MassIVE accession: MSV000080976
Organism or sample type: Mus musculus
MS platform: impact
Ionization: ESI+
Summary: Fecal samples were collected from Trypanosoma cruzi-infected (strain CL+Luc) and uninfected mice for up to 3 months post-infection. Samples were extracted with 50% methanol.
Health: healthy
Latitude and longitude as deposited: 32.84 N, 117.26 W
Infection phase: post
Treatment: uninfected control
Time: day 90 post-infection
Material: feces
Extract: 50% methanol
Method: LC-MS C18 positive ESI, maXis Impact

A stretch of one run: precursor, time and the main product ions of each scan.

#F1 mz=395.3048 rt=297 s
70.0704 [17]
81.0750 [17]
109.1054 [19]
123.1201 [20]
129.0742 [17]
135.0839 [16]
147.0843 [51]
151.0795 [46]
161.1004 [22]
163.0788 [48]
171.1210 [18]
175.0793 [37]
175.1166 [39]
185.1001 [17]
189.0955 [20]
199.1167 [14]
203.1095 [23]
227.1824 [26]
245.1935 [52]
255.1779 [31]
273.1888 [47]
330.2453 [97]
331.2453 [21]
359.2720 [96]
360.2592 [48]
361.2621 [14]
377.2820 [100]
378.2852 [22]

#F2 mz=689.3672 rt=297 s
116.0748 [5]
126.0266 [45]
146.0638 [74]
173.1306 [5]
174.0586 [45]
175.0626 [5]
175.1528 [4]
192.0692 [100]
193.0732 [12]
208.0663 [6]
263.1433 [12]
287.1615 [11]
319.2443 [5]
337.2568 [15]
338.2596 [6]
355.2668 [10]
462.2704 [27]
463.2729 [13]
464.2841 [7]
480.2797 [29]
481.2837 [8]

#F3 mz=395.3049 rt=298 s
70.0707 [25]
81.0754 [20]
109.1056 [15]
123.1208 [19]
135.0851 [26]
147.0844 [64]
149.1004 [16]
151.0796 [43]
157.1048 [23]
161.1001 [32]
163.0795 [54]
171.1214 [17]
175.0795 [46]
175.1153 [36]
185.0998 [20]
189.0946 [25]
199.1155 [19]
203.1106 [25]
227.1837 [33]
245.1931 [63]
255.1775 [26]
273.1877 [46]
330.2458 [100]
331.2491 [22]
359.2720 [73]
360.2583 [54]
377.2827 [93]
378.2870 [18]

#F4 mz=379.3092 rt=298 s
72.0866 [29]
81.0740 [26]
95.0905 [36]
105.0741 [18]
107.0904 [21]
109.1055 [44]
113.0638 [28]
119.0896 [20]
133.1061 [27]
135.0849 [18]
135.1214 [18]
147.0846 [20]
147.1215 [18]
149.0997 [18]
149.1376 [18]
154.0903 [28]
157.1051 [19]
194.1213 [27]
203.1841 [22]
227.1831 [34]
245.1927 [46]
255.1768 [20]
263.2035 [24]
344.2591 [81]
345.2677 [21]
361.2866 [59]
362.2728 [100]
363.2791 [21]

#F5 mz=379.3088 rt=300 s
72.0866 [48]
81.0744 [51]
93.0751 [36]
95.0902 [55]
105.0741 [32]
107.0902 [38]
109.1066 [85]
119.0905 [40]
121.1051 [44]
125.0634 [30]
131.0867 [33]
135.0849 [39]
135.1228 [35]
145.1040 [32]
147.0848 [66]
147.1196 [41]
163.0782 [33]
175.1180 [35]
194.1240 [33]
203.1823 [31]
245.1917 [34]
255.1772 [45]
263.2018 [33]
273.1905 [29]
330.2484 [29]
344.2601 [51]
361.2849 [57]
362.2734 [100]

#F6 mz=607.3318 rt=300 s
148.0796 [33]
149.0844 [4]
150.0952 [5]
166.0898 [100]
167.0932 [9]
168.1050 [9]
180.1059 [6]
273.1622 [21]
274.1660 [4]
291.1734 [32]
292.1764 [7]
293.1885 [9]
357.1459 [6]
482.2297 [7]

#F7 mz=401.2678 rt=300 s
81.0751 [60]
91.0586 [15]
93.0744 [25]
95.0907 [100]
105.0747 [25]
107.0893 [31]
109.1053 [56]
119.0899 [21]
121.1060 [33]
123.1207 [26]
125.1011 [16]
131.0894 [13]
133.1043 [30]
135.1212 [40]
137.1366 [20]
145.1060 [25]
147.1202 [38]
149.1356 [20]
159.1201 [17]
161.1356 [31]
175.1503 [17]
261.2242 [23]
279.2352 [54]
316.2664 [20]
334.2780 [25]
363.3020 [37]
364.2919 [24]
381.3143 [25]

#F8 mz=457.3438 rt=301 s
86.1012 [12]
107.0915 [9]
117.0947 [9]
121.1048 [13]
131.0732 [26]
132.1056 [33]
133.1051 [15]
135.1201 [14]
145.1046 [12]
147.1233 [15]
149.0999 [100]
149.1369 [13]
150.1013 [12]
159.1202 [22]
161.1365 [10]
177.1296 [12]
203.1454 [10]
239.1433 [10]
351.1822 [9]
353.2038 [10]
355.2660 [21]
371.2226 [12]
389.2550 [45]
409.1844 [11]
427.1925 [13]
445.2068 [12]
447.2406 [10]
454.2258 [10]

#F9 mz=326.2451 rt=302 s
79.0597 [14]
81.0754 [8]
83.0542 [7]
86.1012 [100]
91.0586 [16]
93.0746 [36]
95.0545 [5]
95.0907 [8]
105.0741 [15]
107.0896 [26]
109.0697 [8]
117.0731 [16]
119.0900 [10]
121.1054 [6]
123.0846 [9]
131.0902 [20]
132.1061 [67]
133.1052 [76]
134.1089 [8]
135.0835 [10]
135.1215 [37]
149.1012 [5]
149.1371 [35]
151.1152 [20]
153.1315 [15]
159.1210 [30]
177.1309 [29]
262.2187 [6]

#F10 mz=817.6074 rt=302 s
159.1208 [5]
337.2553 [10]
355.2657 [100]
356.2690 [28]
373.2761 [62]
374.2798 [18]

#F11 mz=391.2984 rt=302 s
95.0898 [10]
105.0744 [12]
107.0900 [13]
109.1060 [10]
119.0897 [12]
121.1051 [15]
131.0896 [10]
133.1055 [21]
135.1208 [26]
145.1048 [20]
147.1208 [34]
149.1365 [15]
157.1056 [9]
159.1204 [55]
161.1362 [34]
173.1362 [23]
175.1518 [11]
177.1314 [11]
185.1359 [12]
187.1512 [9]
195.1421 [15]
199.1511 [17]
207.1421 [10]
213.1678 [16]
254.2057 [10]
337.2545 [21]
355.2656 [100]
356.2693 [21]

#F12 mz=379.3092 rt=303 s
72.0862 [12]
81.0748 [15]
109.1056 [12]
123.1209 [15]
129.0741 [15]
135.0844 [17]
143.0896 [13]
147.0844 [49]
151.0794 [33]
157.1053 [16]
161.1000 [24]
163.0795 [44]
171.1204 [14]
175.0793 [38]
175.1155 [26]
185.0997 [20]
189.0950 [16]
199.1153 [12]
203.1105 [20]
227.1829 [20]
245.1933 [41]
255.1775 [22]
273.1883 [43]
290.2146 [16]
344.2614 [100]
345.2642 [21]
361.2878 [99]
362.2900 [19]

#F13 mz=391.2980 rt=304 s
95.0905 [11]
105.0746 [10]
107.0895 [14]
109.1060 [10]
119.0898 [12]
121.1053 [17]
131.0887 [10]
133.1049 [20]
135.1207 [25]
145.1042 [21]
147.1206 [32]
149.1366 [13]
159.1212 [54]
161.1365 [30]
173.1368 [23]
175.1505 [12]
177.1314 [15]
185.1363 [11]
187.1528 [10]
195.1411 [13]
199.1522 [20]
207.1408 [11]
213.1676 [17]
227.1832 [10]
319.2448 [14]
337.2554 [37]
355.2662 [100]
356.2693 [22]

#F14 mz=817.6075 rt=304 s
159.1206 [5]
337.2552 [12]
355.2656 [100]
356.2690 [26]
373.2761 [70]
374.2797 [19]

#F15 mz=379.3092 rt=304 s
72.0861 [16]
81.0752 [18]
109.1053 [14]
123.1208 [16]
129.0739 [16]
135.0846 [19]
143.0895 [13]
147.0845 [49]
151.0793 [32]
157.1049 [16]
161.1002 [26]
163.0794 [46]
171.1205 [14]
175.0790 [42]
175.1155 [28]
185.0997 [17]
189.0947 [17]
189.1314 [12]
203.1102 [20]
227.1826 [20]
245.1931 [44]
255.1773 [22]
273.1881 [43]
290.2145 [15]
344.2614 [100]
345.2643 [20]
361.2878 [97]
362.2881 [19]

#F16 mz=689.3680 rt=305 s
120.0838 [7]
126.0264 [50]
146.0638 [79]
159.1202 [6]
161.1378 [9]
162.0591 [9]
174.0585 [59]
192.0687 [100]
193.0721 [9]
208.0653 [18]
263.1421 [13]
281.0058 [7]
287.1622 [13]
319.2466 [8]
333.1833 [7]
337.2550 [32]
338.2600 [11]
339.2705 [7]
355.2652 [17]
361.2857 [11]
379.2955 [14]
400.2486 [10]
462.2694 [44]
463.2672 [14]
464.2798 [16]
480.2816 [46]
481.2859 [11]
575.3181 [6]

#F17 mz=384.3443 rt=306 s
72.0860 [19]
81.0751 [5]
95.0906 [6]
107.0900 [7]
109.1040 [4]
121.1051 [6]
133.1056 [5]
147.1204 [5]
231.2117 [4]
330.2816 [5]
348.2925 [100]
349.2947 [27]
365.3180 [42]
366.3216 [15]

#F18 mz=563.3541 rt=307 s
85.0329 [14]
95.0893 [5]
120.0853 [6]
121.1061 [10]
126.0254 [46]
133.1055 [4]
135.1211 [9]
144.1053 [19]
145.1064 [4]
149.1349 [5]
161.1363 [4]
162.1171 [4]
249.2250 [4]
259.2107 [5]
277.2183 [28]
278.2207 [8]
361.2411 [8]
379.2500 [10]
384.2225 [7]
402.2335 [11]
437.3390 [17]
438.3231 [100]
439.3264 [37]
440.3304 [5]
561.3443 [7]

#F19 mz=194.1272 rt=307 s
91.0590 [6]
92.0541 [34]
93.0602 [4]
107.0534 [5]
115.0583 [6]
117.0727 [6]
119.0729 [7]
132.0847 [5]
134.1002 [21]
135.0489 [7]
152.1107 [100]
153.1156 [7]

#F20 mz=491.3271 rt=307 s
84.0855 [21]
128.0745 [29]
128.1112 [18]
130.0897 [39]
147.1197 [10]
149.1002 [18]
166.1637 [14]
183.1898 [24]
210.1521 [12]
234.1530 [20]
255.1736 [100]
256.1753 [17]
259.1366 [13]
272.1408 [9]
327.1972 [33]
342.2076 [9]
360.2196 [19]
377.2444 [10]
389.2111 [10]
404.2314 [17]
405.2423 [20]
410.2682 [9]
423.2491 [9]
428.2815 [16]
445.3114 [11]
473.3029 [94]
474.3062 [35]
489.3184 [13]

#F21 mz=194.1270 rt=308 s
79.0590 [6]
91.0594 [7]
92.0541 [49]
93.0628 [5]
106.0703 [10]
107.0523 [11]
107.0891 [5]
115.0580 [7]
117.0736 [10]
118.0713 [6]
119.0757 [13]
132.0874 [4]
134.0992 [16]
135.0478 [14]
152.1103 [100]
153.1123 [6]

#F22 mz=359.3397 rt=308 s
72.0867 [12]
81.0749 [5]
95.0899 [9]
107.0888 [4]
109.1066 [5]
121.1050 [5]
306.2830 [8]
324.2926 [100]
325.2962 [14]
341.3192 [57]
342.3198 [9]

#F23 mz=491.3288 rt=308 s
84.0846 [20]
86.1018 [51]
116.0750 [32]
128.0737 [24]
128.1116 [17]
130.0899 [13]
132.1076 [13]
133.1074 [15]
137.0971 [13]
147.1201 [18]
149.0993 [24]
159.1192 [15]
183.1886 [26]
189.1319 [19]
210.1527 [17]
229.1599 [13]
234.1521 [100]
235.1529 [25]
255.1731 [53]
262.1469 [28]
327.1964 [26]
404.2292 [13]
405.2368 [26]
455.2905 [15]
473.3057 [82]
474.3065 [25]
489.3254 [16]
491.3237 [15]

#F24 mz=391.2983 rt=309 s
93.0743 [17]
95.0894 [20]
119.0903 [18]
121.1063 [23]
131.0902 [22]
133.1058 [34]
135.1206 [42]
145.1049 [29]
147.1210 [37]
149.1363 [22]
159.1210 [76]
161.1371 [34]
171.1200 [17]
173.1376 [22]
175.1152 [18]
183.1167 [17]
185.1363 [29]
193.1260 [18]
195.1408 [21]
199.1508 [22]
213.1676 [19]
229.1624 [17]
337.2556 [37]
353.2511 [36]
354.2553 [16]
355.2650 [100]
356.2712 [16]
371.2619 [26]

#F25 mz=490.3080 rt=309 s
86.1015 [36]
116.0749 [28]
229.1579 [9]
234.1521 [100]
235.1547 [17]
262.1473 [23]
263.1504 [5]

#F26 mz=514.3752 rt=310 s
103.0800 [15]
117.0959 [7]
131.0741 [100]
132.0783 [9]
175.1385 [5]
189.1156 [6]
302.1385 [9]
369.2170 [9]
415.2239 [24]
416.2246 [6]
447.2943 [27]
464.2880 [5]
512.2740 [60]

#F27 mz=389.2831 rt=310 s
95.0903 [8]
105.0741 [16]
107.0898 [10]
119.0889 [11]
121.1053 [11]
131.0898 [13]
133.1051 [27]
135.1208 [15]
145.1051 [19]
147.1211 [22]
149.1363 [11]
157.1046 [10]
159.1207 [61]
161.1366 [22]
173.1358 [18]
175.1521 [8]
177.1313 [12]
185.1353 [12]
187.1519 [8]
195.1409 [10]
199.1520 [16]
201.1677 [8]
213.1674 [13]
319.2445 [9]
337.2556 [22]
355.2659 [100]
356.2686 [15]
373.2762 [17]

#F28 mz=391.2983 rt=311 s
95.0900 [12]
105.0744 [20]
107.0896 [12]
109.1053 [9]
119.0895 [12]
121.1052 [11]
131.0894 [11]
133.1052 [33]
135.1208 [20]
145.1051 [23]
147.1208 [21]
149.1361 [11]
157.1044 [9]
159.1207 [74]
160.1237 [9]
161.1360 [22]
173.1357 [18]
175.1519 [8]
177.1310 [10]
185.1353 [10]
187.1503 [9]
195.1412 [11]
199.1518 [19]
213.1666 [14]
337.2554 [21]
355.2656 [100]
356.2686 [23]
373.2757 [20]

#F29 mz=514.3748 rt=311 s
103.0795 [18]
112.1168 [7]
117.0953 [7]
131.0743 [100]
132.0783 [7]
175.1359 [4]
189.1155 [8]
259.1831 [28]
260.1875 [4]
287.1785 [9]
447.2942 [27]
512.2737 [8]

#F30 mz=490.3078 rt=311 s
86.1012 [46]
87.1042 [6]
116.0742 [30]
133.1066 [5]
149.0992 [7]
229.1587 [11]
234.1524 [100]
235.1553 [20]
262.1471 [18]

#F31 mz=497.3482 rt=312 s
103.0802 [22]
117.0931 [5]
131.0741 [100]
132.0764 [7]
147.1209 [4]
149.0998 [61]
150.1018 [7]
175.1132 [7]
175.1363 [4]
189.1297 [23]
464.2845 [8]

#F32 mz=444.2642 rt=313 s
122.0642 [22]
124.0797 [5]
138.0952 [100]
139.0984 [10]
140.1105 [11]
207.1526 [18]
235.1477 [7]
251.1786 [48]
252.1820 [8]
279.1732 [8]

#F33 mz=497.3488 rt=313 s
103.0793 [22]
131.0745 [100]
132.0776 [8]
149.0996 [22]
189.1283 [12]
226.1820 [4]
333.1516 [5]

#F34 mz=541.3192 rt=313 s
116.0744 [15]
120.0851 [15]
122.0639 [5]
138.0954 [52]
139.0988 [5]
140.1112 [9]
207.1530 [12]
235.1470 [11]
251.1784 [100]
252.1816 [17]
263.1420 [20]
279.1733 [54]
280.1767 [9]
398.2458 [5]
426.2404 [23]
427.2430 [7]

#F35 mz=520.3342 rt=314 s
447.2946 [100]
448.2985 [22]
449.2993 [4]

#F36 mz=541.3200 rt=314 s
116.0746 [20]
120.0850 [15]
122.0635 [6]
131.0748 [4]
138.0952 [59]
139.0991 [6]
140.1107 [8]
207.1523 [13]
235.1474 [11]
251.1782 [100]
252.1823 [17]
263.1422 [18]
279.1736 [51]
280.1756 [10]
382.2175 [4]
398.2430 [4]
426.2423 [20]
427.2474 [7]

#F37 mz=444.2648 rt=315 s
94.0703 [5]
119.0901 [5]
122.0655 [15]
124.0798 [6]
133.1067 [6]
138.0950 [100]
139.0991 [9]
140.1112 [15]
145.1047 [6]
149.0993 [7]
166.0892 [5]
207.1515 [16]
235.1474 [8]
251.1783 [44]
252.1828 [11]
279.1749 [8]
290.1459 [5]
314.1452 [5]
335.1908 [5]
336.1935 [10]
353.2021 [7]
354.2047 [7]
428.2509 [6]

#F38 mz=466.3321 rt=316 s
85.0331 [48]
123.0478 [100]
124.0517 [7]
144.1057 [14]
149.0641 [4]
163.0788 [6]
277.2187 [23]
278.2223 [4]
287.2033 [5]
305.2136 [94]
306.2179 [24]
407.2438 [17]
408.2498 [6]

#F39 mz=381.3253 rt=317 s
72.0865 [8]
83.0901 [6]
119.0911 [6]
123.0844 [8]
133.1065 [6]
135.0840 [20]
145.1035 [8]
147.0846 [8]
149.0994 [11]
151.0794 [63]
152.0828 [6]
163.0789 [58]
164.0777 [6]
165.0954 [12]
175.1151 [16]
177.0941 [9]
187.1152 [8]
229.1965 [6]
247.2092 [17]
257.1938 [15]
275.2031 [40]
276.2079 [8]
292.2303 [31]
346.2764 [100]
347.2804 [20]
348.2864 [7]
363.3035 [99]
364.3073 [16]

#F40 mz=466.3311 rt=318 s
85.0337 [55]
86.1017 [13]
95.0892 [10]
109.1038 [9]
123.0479 [87]
123.1227 [8]
124.0509 [9]
133.1046 [17]
144.1035 [11]
145.1039 [7]
147.1190 [8]
149.1370 [9]
159.1190 [13]
161.1363 [11]
171.1196 [9]
201.1677 [9]
257.1949 [7]
271.2084 [10]
277.2160 [19]
278.2222 [10]
305.2137 [100]
306.2175 [19]
337.2257 [11]
407.2471 [24]
408.2539 [11]
409.2428 [9]
463.2397 [7]
464.3226 [8]

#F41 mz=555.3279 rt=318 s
85.0330 [39]
91.0584 [15]
105.0747 [25]
107.0899 [14]
109.1052 [19]
117.0609 [14]
119.0911 [32]
122.0314 [37]
130.0532 [100]
130.0904 [24]
131.0753 [18]
133.1056 [38]
144.1052 [68]
147.1191 [24]
160.0464 [14]
164.0419 [46]
183.0690 [18]
187.1518 [15]
189.1673 [80]
203.1851 [14]
236.0625 [16]
243.1529 [17]
297.1982 [21]
333.2085 [49]
394.2984 [22]
430.2334 [15]
502.3010 [29]
520.3132 [22]

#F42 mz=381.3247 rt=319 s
72.0859 [9]
83.0896 [7]
105.0750 [7]
121.1041 [6]
123.0852 [9]
135.0846 [24]
147.0828 [11]
149.0999 [12]
151.0794 [54]
161.1001 [8]
163.0792 [55]
163.1147 [6]
164.0803 [7]
165.0945 [14]
173.1007 [6]
175.1159 [14]
177.0951 [7]
229.1979 [7]
247.2088 [19]
257.1920 [17]
258.1954 [6]
275.2034 [38]
276.2050 [9]
292.2305 [33]
346.2769 [92]
347.2785 [22]
363.3037 [100]
364.3070 [19]

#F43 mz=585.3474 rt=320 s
86.1007 [7]
116.0753 [7]
216.1054 [100]
217.1085 [14]
229.1567 [6]
284.1672 [5]
329.1884 [86]
330.1918 [19]
357.1838 [29]
358.1869 [7]

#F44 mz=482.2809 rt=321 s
84.0863 [5]
86.1020 [21]
120.0847 [10]
126.1326 [7]
128.0740 [6]
132.0847 [9]
158.0999 [35]
159.1205 [5]
160.0804 [16]
160.1170 [9]
166.0916 [7]
169.1372 [14]
169.1732 [8]
176.1107 [99]
177.1129 [15]
188.1469 [34]
189.1498 [7]
241.1570 [23]
245.1680 [20]
279.1736 [11]
289.1938 [83]
290.1974 [14]
317.1833 [26]
335.1924 [100]
336.1958 [18]
337.1989 [6]
353.2027 [78]
354.2065 [16]

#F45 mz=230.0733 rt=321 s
115.0586 [4]
117.0744 [6]
128.0659 [74]
129.0750 [8]
144.0618 [5]
145.0689 [46]
146.0219 [9]
155.0580 [12]
161.0464 [78]
162.0520 [4]
163.0430 [6]
171.0307 [22]
189.0402 [100]
190.0415 [8]
197.0881 [7]
212.0559 [9]
215.0431 [66]
216.0443 [7]

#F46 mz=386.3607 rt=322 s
72.0862 [7]
109.1065 [6]
121.1055 [7]
135.1212 [7]
145.1046 [4]
147.1207 [4]
175.1154 [4]
332.2955 [7]
335.2402 [6]
350.3082 [100]
351.3113 [24]
352.3125 [4]
353.2510 [11]
367.3344 [46]
368.3383 [16]
371.2586 [5]
384.3501 [32]
386.3588 [5]

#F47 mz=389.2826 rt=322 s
93.0746 [16]
95.0900 [18]
105.0738 [19]
107.0893 [17]
119.0892 [21]
121.1053 [22]
131.0899 [17]
133.1052 [33]
135.1202 [36]
143.0890 [15]
145.1049 [40]
147.1207 [30]
149.1349 [15]
157.1057 [30]
159.1205 [50]
161.1366 [21]
171.1205 [16]
175.1150 [16]
177.1300 [23]
195.1418 [16]
197.1351 [18]
211.1510 [17]
225.1663 [15]
335.2391 [41]
351.3090 [20]
353.2498 [100]
354.2527 [16]
371.2591 [36]

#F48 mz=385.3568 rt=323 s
72.0864 [8]
81.0746 [4]
95.0911 [4]
107.0887 [5]
121.1051 [8]
135.1210 [9]
147.1200 [5]
159.1194 [4]
332.2951 [7]
350.3077 [100]
351.3120 [23]
353.2480 [8]
367.3341 [55]
368.3382 [11]

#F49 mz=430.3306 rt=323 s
85.0330 [100]
86.0355 [7]
95.0896 [10]
107.0899 [7]
109.1049 [10]
121.1061 [12]
123.1203 [7]
133.1031 [6]
135.1205 [11]
139.1158 [7]
144.1057 [23]
145.1052 [13]
147.1200 [7]
149.1361 [11]
159.1196 [7]
163.1535 [6]
205.1971 [21]
215.1813 [7]
223.2097 [22]
251.2027 [11]
269.2130 [9]
287.2245 [67]
288.2288 [13]
325.2392 [31]
353.2386 [15]
389.2692 [12]
395.2932 [7]
413.3070 [10]

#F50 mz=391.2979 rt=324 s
95.0900 [12]
105.0745 [23]
107.0901 [25]
119.0894 [23]
121.1052 [17]
131.0894 [14]
133.1052 [32]
135.1200 [17]
145.1051 [27]
147.1205 [57]
149.1362 [12]
157.1052 [15]
159.1207 [32]
161.1361 [48]
171.1210 [12]
173.1366 [12]
175.1523 [12]
185.1359 [12]
199.1523 [18]
207.1407 [27]
213.1670 [31]
231.1777 [24]
247.1728 [19]
261.1879 [18]
353.2510 [13]
355.2657 [100]
356.2691 [22]
373.2758 [18]

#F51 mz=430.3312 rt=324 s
85.0338 [100]
95.0904 [15]
107.0893 [18]
109.1049 [14]
121.1048 [12]
133.1044 [20]
135.1213 [15]
144.1057 [16]
145.1061 [17]
147.1216 [15]
149.1358 [14]
159.1202 [19]
161.1346 [13]
199.1501 [12]
205.1969 [15]
211.1488 [14]
223.2097 [19]
247.1746 [13]
287.2240 [48]
325.2383 [22]
355.2652 [43]
356.2696 [69]
357.2725 [15]
374.2798 [31]
395.2956 [21]
411.2251 [16]
413.3100 [28]
414.3119 [13]
